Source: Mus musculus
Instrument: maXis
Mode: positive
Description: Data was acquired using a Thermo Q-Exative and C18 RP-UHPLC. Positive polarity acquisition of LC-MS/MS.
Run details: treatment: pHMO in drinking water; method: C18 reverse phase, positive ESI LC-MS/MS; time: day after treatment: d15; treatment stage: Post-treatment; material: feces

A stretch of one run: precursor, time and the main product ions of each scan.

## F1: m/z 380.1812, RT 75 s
120.0823 | 1000
331.2136 | 357
313.2040 | 235
314.2090 | 221
122.0701 | 208
121.0853 | 198
123.0446 | 192
234.9497 | 183
219.1519 | 181
213.0608 | 172
110.0712 | 167
170.0086 | 167
201.1210 | 165
359.8727 | 149
295.1953 | 147
143.1144 | 141
173.1281 | 141
252.9178 | 140
181.0657 | 138
148.0941 | 136
182.0767 | 136
275.9749 | 136

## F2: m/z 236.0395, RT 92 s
162.0547 | 1000
144.0440 | 401
134.0593 | 236
116.0488 | 229
184.0085 | 179
202.0188 | 167
220.0300 | 161
163.0577 | 140
206.0113 | 131
228.0502 | 107
148.0377 | 93
172.0071 | 92
224.0251 | 87
233.9859 | 82
192.0335 | 80
218.0123 | 80
210.0394 | 77
200.0011 | 75
174.0223 | 69
221.9903 | 66
190.0158 | 64
107.0468 | 61

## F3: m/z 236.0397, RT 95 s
162.0552 | 1000
144.0436 | 413
116.0498 | 316
202.0166 | 313
134.0614 | 199
206.0122 | 133
210.0453 | 112
163.0585 | 109
184.0049 | 103
218.0124 | 82
192.0320 | 80
224.0233 | 79
174.0218 | 78
220.0310 | 75
200.0007 | 71
172.0081 | 68
221.9873 | 66
146.0606 | 63
190.0206 | 56
145.0486 | 48
148.0388 | 46
190.0502 | 43

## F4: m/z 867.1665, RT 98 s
453.0608 | 1000
471.0708 | 257
454.0638 | 225
472.0734 | 58
282.0279 | 51
455.0648 | 47
264.0183 | 41
246.0072 | 26
457.0515 | 12
300.0380 | 11
473.0734 | 10

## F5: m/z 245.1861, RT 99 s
162.0552 | 1000
144.0440 | 198
206.0120 | 182
202.0179 | 145
220.0285 | 134
238.0377 | 125
134.0596 | 100
236.0234 | 90
218.0117 | 89
184.0060 | 88
116.0493 | 87
174.0227 | 86
224.0231 | 86
200.0018 | 79
192.0320 | 75
172.0069 | 68
190.0181 | 63
210.0444 | 57
163.0589 | 56
86.0962 | 39
170.9987 | 28
148.0385 | 26

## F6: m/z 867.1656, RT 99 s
453.0604 | 1000
454.0631 | 229
471.0705 | 228
282.0283 | 75
472.0743 | 53
264.0185 | 51
455.0626 | 37
246.0079 | 26
457.0534 | 12
283.0321 | 12
300.0364 | 11
473.0739 | 11

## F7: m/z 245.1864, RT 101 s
162.0548 | 1000
144.0445 | 258
220.0275 | 199
202.0181 | 187
236.0226 | 133
238.0401 | 132
206.0116 | 131
134.0599 | 131
224.0241 | 127
116.0489 | 113
174.0225 | 106
218.0126 | 106
163.0584 | 97
200.0019 | 94
192.0328 | 86
184.0064 | 78
210.0442 | 76
86.0964 | 72
208.0284 | 69
190.0186 | 64
172.0060 | 61
136.0744 | 36

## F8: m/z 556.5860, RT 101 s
162.0544 | 1000
264.0191 | 507
273.0209 | 433
190.0500 | 398
359.0381 | 330
208.0612 | 311
509.0195 | 311
282.0261 | 213
527.0264 | 192
352.1795 | 170
350.0412 | 169
491.0122 | 167
246.0113 | 150
238.0436 | 149
510.0133 | 149
496.0975 | 143
528.0223 | 143
453.0630 | 131
352.1048 | 128
119.0499 | 124
300.0343 | 124
138.0608 | 123

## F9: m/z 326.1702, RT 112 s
280.1649 | 1000
110.0692 | 387
265.1586 | 345
202.0179 | 256
172.0350 | 233
285.0310 | 218
99.0898 | 178
269.9287 | 171
238.1422 | 165
156.0785 | 161
160.0936 | 161
220.0309 | 161
264.0219 | 161
107.0521 | 154
147.0679 | 154
163.0466 | 154
85.0272 | 148
130.0813 | 148
202.1515 | 146
272.0100 | 146
195.0665 | 144
254.1715 | 144

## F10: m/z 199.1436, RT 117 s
174.9765 | 1000
120.9529 | 583
138.9602 | 442
156.9646 | 354
140.9571 | 286
176.9806 | 266
175.9793 | 252
158.9689 | 177
106.9895 | 145
118.0307 | 115
157.9700 | 114
78.9863 | 112
84.9611 | 109
148.0145 | 107
110.0746 | 106
188.9241 | 104
107.0463 | 103
160.0123 | 103
125.0022 | 100
196.9425 | 100
116.9757 | 96
182.9901 | 95

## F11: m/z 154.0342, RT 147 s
128.0499 | 1000
146.0602 | 422
117.0568 | 166
91.0511 | 96
130.0617 | 86
104.0522 | 73
129.0497 | 73
118.0638 | 70
145.0504 | 68
134.9432 | 60
103.0584 | 47
75.0230 | 44
127.0540 | 43
138.9523 | 43
138.0382 | 41
142.9837 | 40
93.0328 | 39
130.0400 | 38
132.0443 | 37
90.0542 | 37
117.9269 | 37
130.1652 | 37

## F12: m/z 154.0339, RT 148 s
128.0489 | 1000
146.0594 | 404
117.0566 | 199
145.0531 | 137
118.0640 | 83
129.0510 | 81
119.0491 | 56
113.9605 | 55
120.0260 | 51
133.9735 | 51
123.9473 | 50
127.8305 | 50
142.9837 | 49
94.0672 | 48
79.0534 | 47
124.0337 | 46
132.0248 | 46
130.0636 | 44
104.0505 | 43
129.0312 | 42
122.9379 | 41
147.0594 | 41

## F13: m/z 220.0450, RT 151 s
146.0593 | 1000
184.0059 | 599
128.0505 | 420
202.0182 | 401
118.0634 | 223
186.0245 | 180
204.0348 | 150
134.9394 | 121
130.0641 | 120
147.0642 | 111
175.9357 | 100
108.0502 | 96
176.9364 | 92
145.0533 | 91
150.0286 | 89
131.8992 | 85
117.0580 | 82
123.0636 | 80
132.0471 | 80
133.0516 | 80
115.0689 | 78
144.0578 | 78

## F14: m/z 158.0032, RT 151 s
128.0490 | 1000
133.0512 | 819
146.0602 | 536
129.0569 | 531
132.0437 | 377
102.0455 | 228
105.0572 | 216
130.0632 | 165
144.0433 | 147
117.0575 | 147
104.0491 | 137
118.0399 | 108
145.0495 | 83
131.0707 | 78
90.0466 | 77
132.0225 | 66
147.0638 | 58
127.0070 | 49
134.9740 | 49
118.0662 | 49
97.9906 | 47
156.0413 | 46

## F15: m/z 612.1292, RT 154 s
421.0702 | 1000
266.0341 | 602
248.0236 | 599
230.0126 | 379
422.0729 | 259
439.0803 | 198
267.0354 | 90
249.0263 | 64
146.0600 | 63
284.0431 | 56
423.0752 | 55
257.0291 | 48
231.0155 | 45
440.0825 | 43
335.0504 | 21
192.0663 | 20
268.0338 | 20
174.0551 | 16
220.0288 | 16
186.0226 | 14
403.0566 | 14
204.0354 | 13

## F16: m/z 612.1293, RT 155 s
421.0706 | 1000
266.0342 | 722
248.0235 | 559
230.0129 | 445
422.0738 | 250
439.0799 | 245
146.0601 | 94
249.0244 | 92
284.0446 | 90
267.0386 | 74
423.0778 | 55
441.0840 | 53
231.0159 | 48
440.0838 | 47
220.0274 | 38
420.1239 | 38
335.0499 | 37
174.0552 | 36
186.0235 | 31
257.0266 | 29
232.0186 | 27
268.0332 | 27

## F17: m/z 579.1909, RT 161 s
293.0124 | 1000
295.0080 | 167
309.1665 | 143
294.0159 | 122
310.1737 | 106
86.0959 | 104
311.0213 | 97
110.0715 | 91
309.1299 | 90
187.1137 | 88
185.1695 | 68
375.1392 | 66
352.1091 | 65
200.1366 | 64
229.1122 | 60
312.2605 | 59
210.1318 | 55
147.0858 | 54
206.1218 | 54
235.1511 | 53
101.0676 | 52
175.1430 | 50

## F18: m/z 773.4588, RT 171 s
495.2955 | 1000
496.2990 | 320
466.2625 | 108
245.1497 | 66
497.2994 | 65
452.2544 | 40
755.3342 | 38
168.0424 | 35
229.1501 | 32
467.2736 | 32
311.1722 | 31
572.6769 | 31
375.2151 | 30
492.9853 | 29
453.2497 | 28
545.1566 | 28
445.1494 | 26
170.0839 | 25
258.1294 | 25
405.7200 | 25
318.1721 | 25
266.1273 | 24

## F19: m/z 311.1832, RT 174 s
311.1826 | 1000
130.0657 | 500
205.0210 | 328
211.1437 | 305
136.0727 | 295
276.9040 | 295
183.0627 | 274
194.0618 | 268
293.1735 | 266
137.0597 | 257
221.0150 | 257
105.0686 | 245
110.0705 | 239
179.1274 | 234
263.1612 | 232
202.0187 | 230
294.1744 | 228
107.0479 | 226
266.1815 | 226
84.0783 | 205
285.0786 | 197
226.0812 | 195

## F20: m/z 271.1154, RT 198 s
271.1149 | 1000
107.0509 | 354
130.0633 | 258
218.0576 | 216
117.0721 | 203
142.0153 | 188
193.0227 | 151
105.0738 | 148
138.0586 | 148
107.0781 | 146
207.0386 | 141
95.0919 | 139
143.0811 | 139
182.1304 | 136
191.0383 | 131
154.0732 | 128
170.0848 | 128
175.0875 | 128
91.0540 | 126
221.0622 | 126
190.0733 | 124
98.9710 | 121

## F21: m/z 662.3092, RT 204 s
662.3098 | 1000
617.2773 | 632
497.2376 | 427
455.2249 | 384
398.2049 | 288
499.2514 | 262
541.2674 | 227
564.2500 | 198
618.2830 | 162
456.2298 | 151
467.2310 | 147
498.2340 | 147
581.2584 | 144
625.2845 | 137
453.2118 | 127
643.2847 | 125
619.2789 | 111
542.2679 | 111
187.1084 | 107
133.0619 | 98
129.1025 | 97
171.1460 | 95

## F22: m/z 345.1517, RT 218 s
273.1285 | 1000
345.1508 | 529
174.0398 | 456
155.0841 | 299
202.0356 | 269
287.1476 | 259
183.1460 | 252
192.1805 | 248
123.0459 | 242
311.0703 | 234
156.0747 | 232
209.0896 | 220
116.0669 | 218
84.0824 | 216
265.1358 | 214
81.0687 | 208
207.1463 | 202
107.0511 | 200
175.0455 | 200
336.1234 | 196
269.1290 | 191
273.1871 | 187

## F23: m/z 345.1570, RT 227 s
273.1670 | 1000
274.1694 | 111
154.0190 | 40
172.0266 | 35
275.1708 | 28
116.0688 | 24
207.0935 | 23
120.0800 | 23
289.1216 | 22
343.1303 | 22
132.0812 | 20
159.1147 | 20
86.0990 | 19
270.1275 | 18
91.0537 | 18
194.0935 | 17
215.1276 | 17
264.0542 | 14
133.0645 | 14
313.1049 | 14
110.0722 | 14
117.0704 | 14

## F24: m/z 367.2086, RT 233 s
367.2050 | 1000
365.1915 | 371
212.0848 | 344
166.0893 | 238
297.0949 | 216
162.0698 | 214
132.0842 | 206
359.1718 | 196
148.1112 | 194
197.0959 | 194
187.0056 | 189
340.1227 | 180
347.1705 | 173
135.1127 | 165
120.0810 | 163
162.0237 | 163
242.0984 | 160
269.1435 | 160
243.1253 | 150
119.0569 | 141
261.0783 | 141
285.1819 | 141

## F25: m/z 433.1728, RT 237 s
433.1711 | 1000
116.0731 | 119
156.0818 | 115
159.0907 | 100
180.0994 | 93
91.0547 | 93
431.2641 | 83
107.0816 | 81
170.0647 | 79
351.1790 | 77
86.0954 | 73
173.0721 | 73
199.1131 | 70
261.0343 | 69
416.2350 | 68
333.0652 | 65
207.0708 | 65
184.0753 | 64
221.0437 | 61
420.1736 | 61
384.1794 | 58
181.0455 | 57

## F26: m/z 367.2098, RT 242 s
367.2104 | 1000
365.1893 | 278
103.0529 | 206
117.0694 | 203
120.0783 | 190
214.0925 | 181
107.0869 | 175
155.0843 | 175
251.1618 | 170
146.0579 | 167
159.1172 | 165
229.0217 | 162
168.1050 | 158
349.2003 | 153
163.1153 | 149
138.0914 | 144
351.1844 | 143
277.0894 | 141
135.0842 | 137
156.0588 | 135
202.0556 | 134
209.1158 | 134

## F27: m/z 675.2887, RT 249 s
675.2888 | 1000
343.1761 | 75
463.1832 | 67
323.0914 | 46
476.1924 | 44
451.1695 | 40
120.0793 | 39
162.0558 | 38
201.1066 | 36
116.0751 | 35
167.0710 | 35
301.1018 | 32
673.3425 | 32
238.1638 | 32
327.0993 | 32
121.0695 | 31
655.3326 | 30
129.1025 | 29
229.1534 | 29
197.1278 | 28
464.1891 | 28
672.2764 | 28

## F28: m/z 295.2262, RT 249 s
285.1568 | 1000
211.1234 | 627
269.1252 | 506
105.0683 | 327
120.0796 | 309
125.0856 | 307
181.1064 | 294
225.1385 | 294
151.1148 | 281
136.0733 | 268
197.1097 | 230
212.1272 | 217
283.1406 | 208
110.0591 | 204
126.0928 | 200
164.0728 | 200
203.1083 | 197
109.0675 | 193
243.1118 | 191
223.0220 | 189
251.1037 | 189
271.1450 | 184

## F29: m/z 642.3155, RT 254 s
642.3154 | 1000
137.0613 | 21
327.1216 | 20
431.1419 | 20
234.0857 | 18
218.0844 | 17
472.2377 | 17
346.1507 | 15
81.0679 | 14
243.1161 | 14
248.0949 | 14
181.0484 | 13
355.1783 | 13
477.1961 | 13
565.3796 | 13
627.2933 | 13
129.1016 | 13
516.2399 | 13
217.0611 | 13
269.1244 | 13
433.1659 | 13
349.1351 | 13

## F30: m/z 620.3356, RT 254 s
206.1187 | 1000
454.2676 | 589
472.2801 | 578
277.1924 | 531
620.3394 | 449
540.0072 | 404
466.2337 | 340
558.0156 | 274
467.2392 | 267
455.2681 | 218
207.1220 | 195
120.0820 | 192
263.1434 | 173
107.0477 | 159
236.1296 | 157
413.9760 | 152
591.3199 | 152
313.1739 | 147
250.1446 | 136
393.9751 | 135
477.9918 | 134
86.0967 | 127
